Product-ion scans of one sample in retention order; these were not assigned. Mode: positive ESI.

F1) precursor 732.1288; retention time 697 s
Big peaks, over 25%: 226.9530 686.8049 687.1356 687.4748 687.8112 730.4898 | Mid-size peaks, 5 to 25%: 158.9674 256.9668 265.9613 362.9272 430.9195 688.1424 730.1588 | Small peaks, up to 5%: 90.9780 120.9889 216.9231 294.9456 391.9053 686.9713 687.7411 688.4767 705.8076 706.1453 706.4960 729.5056 730.4058

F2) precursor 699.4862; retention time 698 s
Big peaks, over 25%: 226.9534 | Mid-size peaks, 5 to 25%: 117.0909 158.9653 294.9390 362.9268 389.2512 409.2626 430.9149 447.2925 467.3110 496.3336 505.3354 563.3773 621.4167 679.4620 696.4712 | Small peaks, up to 5%: 90.9775 175.1318 186.1252 233.1765 380.2466 409.7694 438.2895 438.7913 680.4631 696.1321 696.7997 699.4788

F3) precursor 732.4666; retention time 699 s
Big peaks, over 25%: 226.9542 686.8058 687.1426 687.4729 687.8097 730.4946 | Mid-size peaks, 5 to 25%: 90.9775 129.9913 158.9662 216.9249 218.9228 256.9627 265.9630 294.9367 362.9275 430.9164 688.1425 706.1520 706.4804 730.1613 730.8271 | Small peaks, up to 5%: 227.9582 391.9109 686.0902 686.6717 687.0362 687.6708 706.8193

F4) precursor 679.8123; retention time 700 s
Big peaks, over 25%: 226.9534 337.1076 365.1364 366.1414 409.2639 438.2920 438.7894 | Mid-size peaks, 5 to 25%: 90.9772 117.0930 157.1063 158.9642 216.9251 233.1790 338.1103 342.2228 380.2511 389.2540 447.2937 467.3108 467.8095 496.3314 525.3552 554.3737 554.8745 603.4094 677.4385 677.7047 678.2104

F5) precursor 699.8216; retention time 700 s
Big peaks, over 25%: 158.9651 226.9531 | Mid-size peaks, 5 to 25%: 90.9775 362.9277 389.2518 409.2658 430.9120 438.2912 447.2936 505.3416 563.3737 621.4192 679.4570 696.4671 696.8051 | Small peaks, up to 5%: 117.0927 157.1038 175.1339 294.9401 351.2237 371.2392 380.2508 438.7916 448.2973 467.3139 496.3289 622.4295 680.4641

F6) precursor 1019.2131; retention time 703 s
Big peaks, over 25%: 1019.2108 | Mid-size peaks, 5 to 25%: 158.9663 226.9517 362.9253 | Small peaks, up to 5%: 129.9882 256.9648 265.9675 270.9864 337.1043 401.9366 430.9113 469.9299

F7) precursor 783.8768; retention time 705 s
Big peaks, over 25%: 783.8743 | Mid-size peaks, 5 to 25%: 226.9521 | Small peaks, up to 5%: 129.9869 158.9660 218.9275 243.9450 265.9652 304.9733 362.9242 379.9160 380.2498 398.8781 409.2722 447.2946 447.9035 467.3162 467.8039 737.5024 769.5305 780.2559 780.5253 780.7861 781.0346 781.5154

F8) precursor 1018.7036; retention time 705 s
Big peaks, over 25%: 226.9530 1018.7057 | Mid-size peaks, 5 to 25%: 158.9663 265.9632 362.9319 430.9112 | Small peaks, up to 5%: 256.9652 294.9384 337.1063 401.9399 634.8733

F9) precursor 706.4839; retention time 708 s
Big peaks, over 25%: 226.9521 686.8040 687.1393 706.4869 | Mid-size peaks, 5 to 25%: 158.9656 687.4720 687.8060 | Small peaks, up to 5%: 90.9770 227.9563 228.9590 265.9647 294.9397 362.9281 365.1358 409.2756 430.9167 438.2891 447.2949 686.7090 688.1390 688.4662 688.7163

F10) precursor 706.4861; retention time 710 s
Big peaks, over 25%: 706.4861 | Mid-size peaks, 5 to 25%: 158.9652 226.9527 686.8035 687.1382 687.4724 | Small peaks, up to 5%: 90.9771 227.9555 228.9570 265.9635 294.9427 362.9270 363.9291 365.1380 409.2624 430.9161 438.2870 687.8083 688.1414 688.7235

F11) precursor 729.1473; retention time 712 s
Big peaks, over 25%: 706.1494 706.4846 706.8199 707.1544 | Mid-size peaks, 5 to 25%: 226.9539 707.4886 707.8204 | Small peaks, up to 5%: 158.9636 216.9222 256.9660 265.9589 686.8052 687.1377 687.4726 705.4793 705.8226 706.3047 708.1545 725.4986 727.4236

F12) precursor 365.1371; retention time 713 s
Big peaks, over 25%: 90.9769 158.9650 365.1380 | Mid-size peaks, 5 to 25%: 226.9527 | Small peaks, up to 5%: 161.0207

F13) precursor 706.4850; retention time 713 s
Big peaks, over 25%: 706.4863 | Mid-size peaks, 5 to 25%: 226.9529 | Small peaks, up to 5%: 158.9652 362.9277 365.1374 686.8043 687.1393 687.4727 687.8067

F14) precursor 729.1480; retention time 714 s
Big peaks, over 25%: 706.1524 706.4868 706.8189 707.1550 | Mid-size peaks, 5 to 25%: 226.9541 707.4897 | Small peaks, up to 5%: 216.9243 265.9647 686.8029 707.8231 725.4976

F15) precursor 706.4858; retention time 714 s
Big peaks, over 25%: 706.4853 | Mid-size peaks, 5 to 25%: 226.9531 | Small peaks, up to 5%: 90.9774 158.9651 362.9277 686.8058 687.1370 687.4697

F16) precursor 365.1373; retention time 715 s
Big peaks, over 25%: 90.9775 158.9657 226.9545 365.1373 | Small peaks, up to 5%: 159.9683 160.9662

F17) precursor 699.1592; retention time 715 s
Big peaks, over 25%: 158.9655 226.9535 | Mid-size peaks, 5 to 25%: 90.9765 294.9414 362.9278 430.9090 | Small peaks, up to 5%: 117.0943 227.9583 313.1985 351.2251 380.2491 389.2530 409.2638 438.2884 438.7896 467.3123 496.3319 496.8362 505.3404 696.1260 696.4702

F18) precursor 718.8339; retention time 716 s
Big peaks, over 25%: 158.9653 226.9534 | Mid-size peaks, 5 to 25%: 117.0926 157.1048 186.1247 243.9442 265.9661 313.2061 351.2249 362.9332 380.2474 389.2490 409.2663 438.2881 447.2952 467.3062 496.3303 496.8319 505.3341 525.3555 563.3771 621.4155 679.4562 680.4707 699.7315 715.8184 716.1558 716.4936

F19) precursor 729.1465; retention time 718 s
Big peaks, over 25%: 706.1511 706.4850 706.8196 707.1553 | Mid-size peaks, 5 to 25%: 226.9522 707.4861 | Small peaks, up to 5%: 707.8260 725.4994 725.8319

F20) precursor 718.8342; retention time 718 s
Big peaks, over 25%: 158.9649 226.9531 243.9445 679.4594 715.8149 | Mid-size peaks, 5 to 25%: 90.9786 117.0915 175.1363 265.9646 313.2009 380.2418 389.2584 409.2697 409.7664 438.2892 438.7967 447.2893 467.3028 467.8120 496.3375 505.3406 525.3564 563.3792 621.4169 680.4628 699.9619 715.4884 716.1548

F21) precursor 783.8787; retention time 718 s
Big peaks, over 25%: 783.8748 | Mid-size peaks, 5 to 25%: 226.9519 | Small peaks, up to 5%: 90.9743 129.9883 158.9677 197.9769 243.9441 256.9646 265.9638 311.9328 362.9225 379.9132 409.2693 430.9117 438.2846 438.7876 447.8976 467.3180 525.3550 699.5056 706.1564 706.4924 769.5238 769.7690 780.2814 780.5261 780.7748 781.5082

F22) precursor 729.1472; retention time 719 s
Big peaks, over 25%: 706.1512 706.4857 706.8207 707.1552 | Mid-size peaks, 5 to 25%: 226.9530 707.4860 | Small peaks, up to 5%: 265.9633 707.8217 725.4925 725.8302 726.1669

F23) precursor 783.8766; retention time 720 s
Big peaks, over 25%: 783.8747 | Mid-size peaks, 5 to 25%: 226.9529 265.9660 | Small peaks, up to 5%: 129.9895 158.9663 197.9755 243.9420 304.9732 309.9940 362.9274 379.9152 380.2471 401.9388 466.8719 488.8507 706.1404 706.4946 706.8229 780.0281 780.2686 780.5281 780.7635

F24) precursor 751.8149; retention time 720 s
Big peaks, over 25%: 226.9527 706.1521 706.4855 706.8178 707.1546 749.5000 749.8350 | Mid-size peaks, 5 to 25%: 158.9655 216.9255 265.9649 707.4854 735.9919 750.1778 | Small peaks, up to 5%: 218.9225 227.9590 352.8947 362.9166 707.8141 725.5009 725.8334 726.1578 726.5111 736.2373 736.7393 749.4445

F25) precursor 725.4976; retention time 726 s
Big peaks, over 25%: 706.1505 706.4854 706.8196 707.1520 | Mid-size peaks, 5 to 25%: 226.9525 707.4917 725.4984 | Small peaks, up to 5%: 706.3768 707.8242

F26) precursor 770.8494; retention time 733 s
Big peaks, over 25%: 226.9530 | Mid-size peaks, 5 to 25%: 158.9657 362.9278 430.9143 | Small peaks, up to 5%: 90.9780 227.9563 228.9587 294.9383 424.8993

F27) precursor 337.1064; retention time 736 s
Big peaks, over 25%: 158.9297 176.9398 214.9186 232.9295 250.9389 337.1070 | Mid-size peaks, 5 to 25%: 84.9608 140.9173 186.9221 194.9510 204.9332 222.9162 222.9463 251.9432 263.9091 268.9435 270.9111 274.9029 | Small peaks, up to 5%: 170.9275 190.9174 226.9350 286.9336 323.8941 331.2176

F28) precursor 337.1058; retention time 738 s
Big peaks, over 25%: 158.9298 176.9397 186.9238 214.9183 232.9291 250.9402 337.1072 | Mid-size peaks, 5 to 25%: 84.9604 102.9716 194.9489 204.9351 222.9465 233.9317 252.9371 264.9666 268.9516 292.9259 325.0784 | Small peaks, up to 5%: 140.9166 170.9276 240.9534 247.9487 263.9161 294.9004 308.9066

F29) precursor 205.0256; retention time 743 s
Big peaks, over 25%: 84.9607 98.9876 102.9716 116.9978 135.0087 144.9930 163.0030 | Mid-size peaks, 5 to 25%: 105.0338 120.9798 132.9740 140.9825 150.9828 151.9819 153.0175 156.9753 174.9864 178.9426 179.0046 181.0157 184.9716 | Small peaks, up to 5%: 187.9546

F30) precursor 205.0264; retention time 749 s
Big peaks, over 25%: 84.9601 98.9875 116.9978 163.0027 | Mid-size peaks, 5 to 25%: 102.9713 105.0336 120.9547 132.9707 133.9707 135.0097 136.9851 138.9659 144.9944 150.9844 151.9852 153.0193 156.9722 174.9849 181.0142 184.9712 | Small peaks, up to 5%: 117.9741 152.9773 184.9426 197.0125 200.9485

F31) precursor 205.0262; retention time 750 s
Big peaks, over 25%: 84.9605 98.9876 102.9707 174.9861 | Mid-size peaks, 5 to 25%: 104.9600 105.0348 116.9990 120.9534 120.9815 132.9721 133.9722 135.0082 138.9668 144.9943 150.9847 151.9835 153.0208 156.9751 163.0021 178.9538 181.0159 184.9719 192.9921 | Small peaks, up to 5%: 122.9685 161.9664 168.9976 178.9798 179.0018

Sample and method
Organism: Homo sapiens
Acquired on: impact
Material: Stool
Method: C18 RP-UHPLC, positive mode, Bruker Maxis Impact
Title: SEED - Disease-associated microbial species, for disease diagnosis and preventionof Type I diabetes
